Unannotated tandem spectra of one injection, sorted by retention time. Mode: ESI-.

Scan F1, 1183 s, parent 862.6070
| m/z | rel. int. |
|---|---|
| 60.9998 | 100 |
| 159.2077 | 70 |
| 214.9508 | 91 |
| 214.9683 | 91 |
| 280.7385 | 72 |
| 694.8853 | 73 |

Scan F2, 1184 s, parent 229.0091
| m/z | rel. int. |
|---|---|
| 229.0090 | 100 |

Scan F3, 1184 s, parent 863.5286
| m/z | rel. int. |
|---|---|
| 111.0951 | 48 |
| 213.0134 | 100 |
| 302.2283 | 61 |
| 319.7214 | 51 |
| 538.8544 | 47 |
| 643.3493 | 54 |

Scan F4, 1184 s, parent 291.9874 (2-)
| m/z | rel. int. |
|---|---|
| 217.3120 | 9 |
| 228.0251 | 89 |
| 291.9872 | 100 |

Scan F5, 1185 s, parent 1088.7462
| m/z | rel. int. |
|---|---|
| 155.0822 | 67 |
| 156.0437 | 33 |
| 186.1245 | 66 |
| 197.1296 | 100 |
| 217.8106 | 36 |
| 217.9508 | 99 |
| 256.2017 | 52 |
| 507.7392 | 35 |
| 789.5297 | 40 |
| 893.6112 | 52 |
| 1088.7482 | 52 |

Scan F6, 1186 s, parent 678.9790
| m/z | rel. int. |
|---|---|
| 86.9990 | 24 |
| 166.9919 | 83 |
| 179.1790 | 27 |
| 203.9169 | 32 |
| 217.0360 | 100 |

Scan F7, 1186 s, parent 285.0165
| m/z | rel. int. |
|---|---|
| 140.9996 | 10 |
| 146.0557 | 11 |
| 148.1553 | 9 |
| 216.9887 | 15 |
| 244.9837 | 17 |
| 257.0219 | 100 |
| 264.9897 | 21 |

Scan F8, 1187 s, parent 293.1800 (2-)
| m/z | rel. int. |
|---|---|
| 60.7074 | 3 |
| 78.6794 | 2 |
| 96.9591 | 52 |
| 141.2290 | 2 |
| 193.1596 | 2 |
| 217.2994 | 7 |
| 229.0287 | 6 |
| 252.9898 | 3 |
| 272.9957 | 3 |
| 293.1795 | 100 |
| 302.1993 | 3 |

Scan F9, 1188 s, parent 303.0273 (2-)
| m/z | rel. int. |
|---|---|
| 60.9151 | 12 |
| 60.9182 | 17 |
| 61.4757 | 8 |
| 73.5396 | 9 |
| 83.7782 | 8 |
| 175.5011 | 8 |
| 175.5289 | 8 |
| 194.7276 | 10 |
| 215.0920 | 70 |
| 216.9891 | 17 |
| 254.9862 | 12 |
| 257.0215 | 100 |
| 268.0609 | 8 |
| 282.9788 | 19 |

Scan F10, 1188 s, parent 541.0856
| m/z | rel. int. |
|---|---|
| 58.0681 | 12 |
| 60.9150 | 21 |
| 108.1435 | 12 |
| 213.0144 | 71 |
| 213.0343 | 14 |
| 215.0836 | 100 |
| 304.3268 | 12 |
| 480.2025 | 11 |
| 497.0972 | 68 |

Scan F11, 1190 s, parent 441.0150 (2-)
| m/z | rel. int. |
|---|---|
| 59.4309 | 3 |
| 61.0001 | 7 |
| 200.7883 | 4 |
| 343.8877 | 4 |
| 441.0163 | 100 |
| 445.8865 | 4 |

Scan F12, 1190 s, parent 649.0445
| m/z | rel. int. |
|---|---|
| 60.9963 | 21 |
| 60.9994 | 29 |
| 120.0622 | 14 |
| 152.0565 | 13 |
| 158.8306 | 13 |
| 279.0827 | 13 |
| 302.1875 | 21 |
| 363.2656 | 14 |
| 435.0245 | 18 |
| 649.0453 | 100 |

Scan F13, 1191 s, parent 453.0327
| m/z | rel. int. |
|---|---|
| 61.0047 | 19 |
| 75.0532 | 7 |
| 103.9334 | 7 |
| 143.0104 | 24 |
| 213.0136 | 60 |
| 239.0092 | 9 |
| 252.9663 | 8 |
| 341.8325 | 9 |
| 376.9372 | 9 |
| 453.0336 | 100 |

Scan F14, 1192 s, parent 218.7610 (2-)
| m/z | rel. int. |
|---|---|
| 71.9272 | 26 |
| 132.9897 | 36 |
| 146.0633 | 26 |
| 149.5083 | 23 |
| 153.2257 | 24 |
| 170.9878 | 41 |
| 181.8122 | 29 |
| 190.9877 | 51 |
| 198.9823 | 100 |
| 199.0011 | 54 |

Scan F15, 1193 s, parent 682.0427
| m/z | rel. int. |
|---|---|
| 56.9105 | 30 |
| 60.9971 | 67 |
| 155.9641 | 33 |
| 183.1390 | 30 |
| 213.0132 | 52 |
| 323.0176 | 36 |
| 453.0306 | 100 |
| 467.7380 | 30 |
| 483.2707 | 31 |
| 662.7903 | 37 |
| 682.0451 | 48 |

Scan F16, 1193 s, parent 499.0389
| m/z | rel. int. |
|---|---|
| 59.1311 | 14 |
| 59.8017 | 11 |
| 59.9192 | 13 |
| 60.8765 | 27 |
| 63.6775 | 13 |
| 215.2913 | 100 |
| 429.7847 | 13 |
| 453.0325 | 71 |

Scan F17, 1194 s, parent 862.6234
| m/z | rel. int. |
|---|---|
| 60.9562 | 51 |
| 95.0099 | 20 |
| 145.8797 | 21 |
| 213.0135 | 58 |
| 214.9267 | 100 |
| 214.9529 | 90 |
| 690.1515 | 21 |
| 699.3618 | 25 |
| 781.7014 | 22 |

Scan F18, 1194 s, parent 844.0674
| m/z | rel. int. |
|---|---|
| 60.9989 | 100 |
| 151.8574 | 64 |
| 169.9840 | 61 |
| 260.2019 | 57 |
| 372.2394 | 55 |
| 585.5909 | 58 |
| 592.6763 | 67 |

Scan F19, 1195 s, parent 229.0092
| m/z | rel. int. |
|---|---|
| 229.0091 | 100 |

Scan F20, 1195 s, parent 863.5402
| m/z | rel. int. |
|---|---|
| 60.9992 | 100 |
| 76.9607 | 36 |
| 82.0381 | 37 |
| 117.0070 | 37 |
| 213.0138 | 98 |
| 816.9738 | 42 |

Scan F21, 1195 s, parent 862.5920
| m/z | rel. int. |
|---|---|
| 61.0012 | 100 |
| 86.1003 | 45 |
| 213.0135 | 72 |
| 319.2645 | 43 |
| 655.7134 | 49 |

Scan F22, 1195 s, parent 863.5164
| m/z | rel. int. |
|---|---|
| 193.0079 | 11 |
| 213.0140 | 100 |
| 214.0174 | 5 |
| 231.0248 | 4 |
| 257.0044 | 6 |
| 347.0115 | 13 |
| 367.0168 | 19 |
| 387.0254 | 8 |
| 435.0238 | 28 |
| 580.0473 | 6 |
| 682.0458 | 6 |

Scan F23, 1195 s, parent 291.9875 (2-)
| m/z | rel. int. |
|---|---|
| 60.7049 | 4 |
| 217.3059 | 9 |
| 228.0250 | 97 |
| 228.0509 | 5 |
| 291.9873 | 100 |

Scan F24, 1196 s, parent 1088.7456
| m/z | rel. int. |
|---|---|
| 143.1180 | 47 |
| 155.0824 | 49 |
| 157.0798 | 40 |
| 186.1254 | 48 |
| 197.1297 | 100 |
| 216.8275 | 32 |
| 217.9208 | 68 |
| 230.1213 | 31 |
| 231.1066 | 30 |
| 620.6089 | 42 |
| 753.4156 | 34 |
| 893.6205 | 53 |

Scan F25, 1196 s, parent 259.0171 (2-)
| m/z | rel. int. |
|---|---|
| 60.6783 | 1 |
| 60.6815 | 1 |
| 68.2847 | 1 |
| 90.4229 | 1 |
| 100.4609 | 1 |
| 143.0104 | 10 |
| 146.6146 | 1 |
| 192.9891 | 2 |
| 211.0164 | 2 |
| 213.0139 | 26 |
| 217.9628 | 3 |
| 230.9849 | 1 |
| 239.0130 | 6 |
| 259.0174 | 100 |

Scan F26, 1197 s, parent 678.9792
| m/z | rel. int. |
|---|---|
| 65.9438 | 22 |
| 166.9915 | 100 |
| 207.1368 | 22 |
| 217.0418 | 97 |
| 229.1469 | 22 |
| 332.0727 | 24 |
| 388.9824 | 25 |

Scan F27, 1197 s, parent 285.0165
| m/z | rel. int. |
|---|---|
| 53.9185 | 8 |
| 189.2067 | 9 |
| 216.9897 | 16 |
| 244.9830 | 13 |
| 257.0215 | 100 |
| 264.9901 | 22 |

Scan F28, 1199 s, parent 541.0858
| m/z | rel. int. |
|---|---|
| 60.9139 | 21 |
| 96.9371 | 12 |
| 213.0137 | 76 |
| 215.0769 | 85 |
| 215.1035 | 22 |
| 302.2357 | 23 |
| 315.0338 | 15 |
| 497.0969 | 100 |

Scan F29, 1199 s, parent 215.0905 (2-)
| m/z | rel. int. |
|---|---|
| 60.7156 | 33 |
| 79.9050 | 26 |
| 88.5068 | 28 |
| 96.9668 | 27 |
| 100.4760 | 24 |
| 122.8933 | 100 |
| 125.8723 | 83 |
| 128.9960 | 26 |
| 166.9924 | 60 |
| 186.8972 | 72 |
| 194.9873 | 77 |
| 196.7477 | 24 |
| 217.1420 | 49 |
| 217.1649 | 71 |

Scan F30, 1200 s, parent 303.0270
| m/z | rel. int. |
|---|---|
| 61.0489 | 9 |
| 216.9896 | 11 |
| 217.1480 | 43 |
| 219.8131 | 9 |
| 257.0211 | 100 |
| 282.9800 | 20 |

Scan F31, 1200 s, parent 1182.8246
| m/z | rel. int. |
|---|---|
| 588.8432 | 80 |
| 705.5125 | 100 |
| 718.3643 | 82 |
| 1182.8092 | 93 |

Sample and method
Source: Mus musculus
MS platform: Thermo Q Exactive HF-X Orbitrap
Preparation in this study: Flash-frozen liver crushed, extracted with water/methanol/MTBE with EquiSplash internal standard, reconstituted in IPA; RP C18 BEH LC, positive/negative switching, top 5 DDA on Q Exactive.
Study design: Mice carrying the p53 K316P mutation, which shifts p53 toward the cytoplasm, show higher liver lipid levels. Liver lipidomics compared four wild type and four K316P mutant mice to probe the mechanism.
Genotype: p53 K316P mutant
Extract: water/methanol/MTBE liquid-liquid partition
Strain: C57BL/6J
Method: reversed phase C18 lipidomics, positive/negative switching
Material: liver
Data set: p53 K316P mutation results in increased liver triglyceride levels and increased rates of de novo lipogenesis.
